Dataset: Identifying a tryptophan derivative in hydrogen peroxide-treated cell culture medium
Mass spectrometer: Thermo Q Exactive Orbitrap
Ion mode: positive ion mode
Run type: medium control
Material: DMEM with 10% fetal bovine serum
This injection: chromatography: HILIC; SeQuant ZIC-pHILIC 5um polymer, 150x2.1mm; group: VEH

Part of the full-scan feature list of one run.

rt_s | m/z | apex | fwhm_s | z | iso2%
955 | 218.1533 | 3.5e4 | 734 | - | -
955 | 149.0231 | 3.4e4 | 725 | - | -
955 | 184.1180 | 3.2e4 | 6 | - | -
955 | 122.0814 | 3.1e4 | 102 | - | -
955 | 203.0520 | 2.9e4 | 10 | - | -
955 | 420.3180 | 2.9e4 | 11 | - | -
955 | 118.0613 | 2.9e4 | 6 | - | -
956 | 273.1548 | 4.2e4 | 25 | - | -
959 | 212.1493 | 4.7e4 | 31 | - | -
963 | 203.1499 | 3.3e5 | 19 | 1 | -
969 | 212.1513 | 5.3e4 | 71 | - | -
970 | 124.0412 | 7.7e4 | 8 | - | -
974 | 212.1385 | 3.8e4 | 28 | - | -
976 | 164.9298 | 5.6e4 | 193 | - | -
976 | 217.9496 | 5.3e4 | 240 | - | -
976 | 397.1830 | 3.0e4 | 74 | - | -
977 | 164.1279 | 6.1e4 | 22 | - | -
979 | 105.0427 | 3.0e4 | 144 | - | -
980 | 220.9248 | 5.4e4 | 226 | - | -
983 | 124.0412 | 7.1e4 | 10 | - | -
983 | 235.0796 | 3.9e4 | 283 | - | -
986 | 144.9500 | 2.6e4 | 132 | - | -
988 | 124.0418 | 7.2e4 | 10 | - | -
994 | 179.1282 | 7.4e4 | 22 | - | -
999 | 357.2485 | 5.9e4 | 22 | 1 | -
1001 | 76.0763 | 1.4e5 | 24 | - | -
1002 | 298.1865 | 2.9e4 | 31 | - | -
1004 | 212.1498 | 4.6e4 | 6 | - | -
1008 | 189.1593 | 1.8e5 | 18 | 1 | -
1009 | 202.6464 | 6.0e4 | 22 | - | -
1023 | 212.0392 | 4.6e4 | 10 | - | -
1035 | 124.0412 | 8.0e4 | 7 | - | -
1041 | 136.1072 | 4.7e4 | 25 | - | -
1042 | 121.0875 | 1.5e5 | 25 | - | -
1042 | 70.0658 | 1.1e5 | 28 | - | -
1042 | 100.0761 | 9.7e4 | 28 | - | -
1042 | 119.0809 | 3.4e4 | 25 | - | -
1044 | 138.1138 | 2.2e5 | 24 | - | -
1044 | 124.0413 | 8.4e4 | 10 | - | -
1044 | 117.1024 | 5.6e4 | 24 | - | -
